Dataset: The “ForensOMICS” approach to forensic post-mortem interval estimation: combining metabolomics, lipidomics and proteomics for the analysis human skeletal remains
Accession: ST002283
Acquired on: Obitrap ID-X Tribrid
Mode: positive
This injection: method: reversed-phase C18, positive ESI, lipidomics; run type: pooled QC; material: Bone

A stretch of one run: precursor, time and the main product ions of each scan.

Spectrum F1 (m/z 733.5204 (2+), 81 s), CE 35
131.071 : 10
133.086 : 100
134.089 : 13
160.397 : 9
168.555 : 10
170.866 : 10
173.454 : 51
173.464 : 76
177.113 : 34
177.464 : 10
178.116 : 14
198.238 : 11
228.163 : 13
237.759 : 10
313.312 : 12
380.738 : 14
436.706 : 13
676.694 : 13

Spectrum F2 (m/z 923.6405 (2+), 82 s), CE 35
154.721 : 12
156.973 : 14
173.461 : 100
177.113 : 18
283.176 : 14
283.457 : 14
313.825 : 13
360.564 : 14
370.829 : 15
408.279 : 15
415.864 : 15
436.363 : 15
547.101 : 17
617.054 : 16
645.663 : 17
770.213 : 16
1313.083 : 17

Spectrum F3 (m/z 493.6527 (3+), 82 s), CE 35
133.086 : 76
147.340 : 17
147.349 : 29
147.359 : 52
147.369 : 16
147.379 : 24
173.461 : 100
177.112 : 46
199.125 : 18
221.139 : 21
288.922 : 21
460.924 : 17
552.065 : 16
554.006 : 18
559.392 : 18
688.759 : 22
829.265 : 19
911.814 : 16

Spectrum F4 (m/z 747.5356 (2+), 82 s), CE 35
131.071 : 14
133.086 : 100
134.090 : 12
173.458 : 95
177.113 : 51
178.116 : 9
199.125 : 13
221.139 : 20
342.345 : 9
383.206 : 8
385.369 : 8
601.931 : 8
689.695 : 8
749.037 : 13
749.536 : 30
771.537 : 8
874.553 : 11
1471.086 : 9

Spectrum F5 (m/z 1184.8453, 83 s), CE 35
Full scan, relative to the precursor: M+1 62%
133.086 : 100
133.091 : 38
137.908 : 38
172.905 : 43
177.112 : 44
294.136 : 50
295.783 : 50
731.090 : 60
905.428 : 57
977.579 : 62
1004.428 : 67
1093.419 : 65

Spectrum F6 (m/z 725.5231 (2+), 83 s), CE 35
133.086 : 100
173.461 : 47
175.097 : 9
177.112 : 62
199.125 : 11
221.139 : 27
265.165 : 11
309.190 : 8
341.342 : 18
353.219 : 9
385.370 : 13
717.509 : 12
725.521 : 11
916.572 : 9
960.595 : 11
1168.854 : 8
1212.875 : 9
1213.879 : 10

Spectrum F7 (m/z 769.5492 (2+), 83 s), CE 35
131.070 : 8
133.086 : 100
155.099 : 6
173.457 : 56
173.466 : 14
175.097 : 11
177.112 : 48
199.126 : 8
221.139 : 20
229.652 : 7
283.176 : 10
341.342 : 11
385.369 : 7
761.036 : 7
761.535 : 7
769.547 : 23
1124.830 : 8
1180.727 : 6

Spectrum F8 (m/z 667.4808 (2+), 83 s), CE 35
133.086 : 77
134.089 : 14
168.825 : 8
173.459 : 100
177.112 : 40
183.132 : 9
194.292 : 9
199.126 : 11
221.139 : 17
238.696 : 9
322.381 : 9
386.633 : 10
407.052 : 10
432.160 : 11
718.452 : 10
750.103 : 11
1077.333 : 11
1098.795 : 10

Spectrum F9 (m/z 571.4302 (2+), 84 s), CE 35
133.086 : 67
134.090 : 15
164.921 : 28
173.453 : 38
173.463 : 100
177.112 : 47
221.139 : 18
232.908 : 47
283.175 : 12
300.896 : 44
368.825 : 21
368.884 : 26
436.872 : 20
555.438 : 14
573.371 : 12
599.552 : 11
604.134 : 11
1087.701 : 14

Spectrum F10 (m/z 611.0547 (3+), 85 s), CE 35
153.718 : 8
157.868 : 9
166.890 : 9
170.509 : 8
173.454 : 40
173.463 : 100
174.502 : 10
177.113 : 17
185.756 : 10
191.995 : 9
200.403 : 11
221.139 : 17
274.003 : 10
350.282 : 11
750.522 : 13
1291.109 : 12
1477.098 : 13
1629.773 : 16

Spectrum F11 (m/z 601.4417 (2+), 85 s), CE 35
117.091 : 15
118.036 : 15
133.086 : 100
173.453 : 25
173.463 : 95
177.112 : 40
178.116 : 18
200.367 : 14
207.126 : 13
221.641 : 14
232.245 : 13
246.728 : 14
322.795 : 17
396.804 : 16
502.654 : 14
694.393 : 15
717.157 : 16
883.526 : 19

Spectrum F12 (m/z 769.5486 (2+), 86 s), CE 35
133.086 : 100
173.458 : 55
175.097 : 9
177.112 : 41
199.125 : 12
221.139 : 30
229.651 : 7
309.191 : 9
341.343 : 18
385.370 : 11
397.244 : 11
761.536 : 10
769.545 : 18
872.541 : 9
960.599 : 8
1048.644 : 8
1124.823 : 8
1212.877 : 9

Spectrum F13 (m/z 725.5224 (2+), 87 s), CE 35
133.086 : 100
134.089 : 11
173.461 : 46
175.097 : 8
177.112 : 58
199.125 : 15
221.139 : 23
230.154 : 8
243.152 : 9
283.176 : 10
309.191 : 10
341.343 : 10
717.512 : 8
961.600 : 12
1081.802 : 9
1125.828 : 10
1169.859 : 7
1257.907 : 8

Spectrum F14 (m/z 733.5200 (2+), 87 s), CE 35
133.086 : 61
135.315 : 9
173.462 : 100
174.473 : 11
177.112 : 41
178.116 : 12
199.126 : 10
221.138 : 14
229.652 : 12
283.176 : 12
341.976 : 11
470.968 : 10
504.919 : 9
509.934 : 12
572.481 : 10
628.464 : 11
635.056 : 10
640.272 : 10

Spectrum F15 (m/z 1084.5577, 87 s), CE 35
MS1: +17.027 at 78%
118.156 : 42
119.076 : 42
125.155 : 46
151.976 : 54
171.076 : 71
252.230 : 70
293.040 : 76
300.311 : 59
319.009 : 60
636.552 : 64
847.871 : 73
1064.338 : 89
1084.573 : 100

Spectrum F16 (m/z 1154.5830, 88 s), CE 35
116.005 : 55
118.128 : 58
121.895 : 56
149.992 : 65
195.062 : 82
201.187 : 74
223.793 : 78
234.078 : 84
281.920 : 88
335.694 : 88
401.168 : 77
405.155 : 100
496.055 : 98
721.073 : 86
1116.585 : 85

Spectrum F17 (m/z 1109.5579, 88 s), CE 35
143.038 : 23
168.962 : 28
171.077 : 31
206.853 : 33
321.114 : 35
579.328 : 36
647.875 : 34
865.904 : 38
1109.570 : 100

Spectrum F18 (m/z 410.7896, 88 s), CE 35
94.885 : 90
110.101 : 100
131.906 : 72
202.250 : 91
264.208 : 77
312.021 : 77

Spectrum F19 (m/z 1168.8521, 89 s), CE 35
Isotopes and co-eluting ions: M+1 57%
133.086 : 100
143.082 : 28
155.839 : 32
171.077 : 44
180.121 : 33
208.928 : 34
249.211 : 35
313.187 : 41
353.899 : 41
609.803 : 43
974.201 : 38
1152.842 : 63
1165.293 : 41

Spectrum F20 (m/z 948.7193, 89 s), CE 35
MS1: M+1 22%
95.855 : 20
104.122 : 21
115.115 : 23
118.092 : 24
132.094 : 24
133.086 : 100
239.152 : 28
280.172 : 37
281.322 : 35
300.329 : 34
300.699 : 30
332.050 : 35
419.051 : 31
480.767 : 36
522.265 : 32
812.938 : 33
852.574 : 39

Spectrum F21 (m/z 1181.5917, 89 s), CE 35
112.859 : 13
118.087 : 14
171.077 : 23
562.480 : 27
1105.873 : 26
1125.208 : 22
1135.056 : 23
1181.599 : 100

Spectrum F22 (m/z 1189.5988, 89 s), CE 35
110.937 : 49
118.038 : 67
120.081 : 77
126.078 : 61
143.081 : 99
155.082 : 78
277.325 : 92
322.055 : 78
576.117 : 96
910.749 : 85
942.104 : 100
944.176 : 82
1052.158 : 87
1115.683 : 84

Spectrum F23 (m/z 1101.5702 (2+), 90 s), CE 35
171.077 : 10
173.456 : 100
173.466 : 33
260.316 : 7
344.493 : 7
410.705 : 7
428.764 : 9
447.210 : 7
526.448 : 9
550.932 : 7
764.451 : 7
804.628 : 7
989.462 : 8
1039.054 : 8
1047.152 : 9
1053.866 : 7
1105.555 : 7
1476.948 : 8

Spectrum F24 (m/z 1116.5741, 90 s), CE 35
122.084 : 54
127.087 : 58
129.102 : 49
142.901 : 53
171.077 : 85
189.845 : 61
594.364 : 79
634.695 : 71
692.650 : 77
739.102 : 100
773.218 : 89
792.335 : 81
943.428 : 87
1039.242 : 92
1091.903 : 81

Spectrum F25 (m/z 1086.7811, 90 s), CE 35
155.082 : 62
171.077 : 100
222.841 : 51
264.092 : 51
379.908 : 54
748.965 : 51
905.265 : 60
988.507 : 64

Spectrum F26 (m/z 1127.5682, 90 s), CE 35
110.865 : 13
112.916 : 11
127.171 : 12
129.102 : 17
143.082 : 21
151.870 : 13
155.081 : 19
159.002 : 15
171.077 : 28
178.179 : 17
186.005 : 16
224.105 : 16
323.663 : 18
404.460 : 21
450.143 : 17
593.748 : 20
677.478 : 20
1127.558 : 100

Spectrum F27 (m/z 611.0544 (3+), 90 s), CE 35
173.453 : 13
173.461 : 100
177.112 : 53
199.125 : 20
205.658 : 9
206.628 : 9
221.138 : 32
229.652 : 12
265.164 : 13
283.176 : 11
353.218 : 12
390.682 : 9
397.246 : 9
617.819 : 11
622.016 : 10
800.948 : 10
1006.403 : 10
1350.352 : 9

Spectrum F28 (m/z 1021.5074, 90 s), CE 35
105.868 : 24
116.071 : 24
118.054 : 24
118.092 : 27
127.087 : 28
139.817 : 28
143.082 : 56
171.077 : 75
183.076 : 32
185.104 : 34
226.119 : 39
333.661 : 34
522.320 : 52
645.573 : 54
692.345 : 38
773.791 : 49
1021.509 : 100

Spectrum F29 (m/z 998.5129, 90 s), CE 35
120.081 : 22
155.082 : 21
171.076 : 29
173.987 : 19
180.096 : 21
207.910 : 21
309.355 : 21
311.168 : 20
315.963 : 19
341.010 : 19
368.695 : 25
608.504 : 21
641.404 : 25
704.962 : 25
817.647 : 24
905.964 : 27
992.175 : 23
998.508 : 100

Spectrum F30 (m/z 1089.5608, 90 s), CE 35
105.868 : 12
127.087 : 21
129.103 : 14
132.126 : 14
143.081 : 12
163.163 : 16
164.951 : 13
171.077 : 44
212.103 : 17
268.129 : 18
306.210 : 16
362.213 : 17
944.273 : 19
944.908 : 17
1083.565 : 25
1089.552 : 100
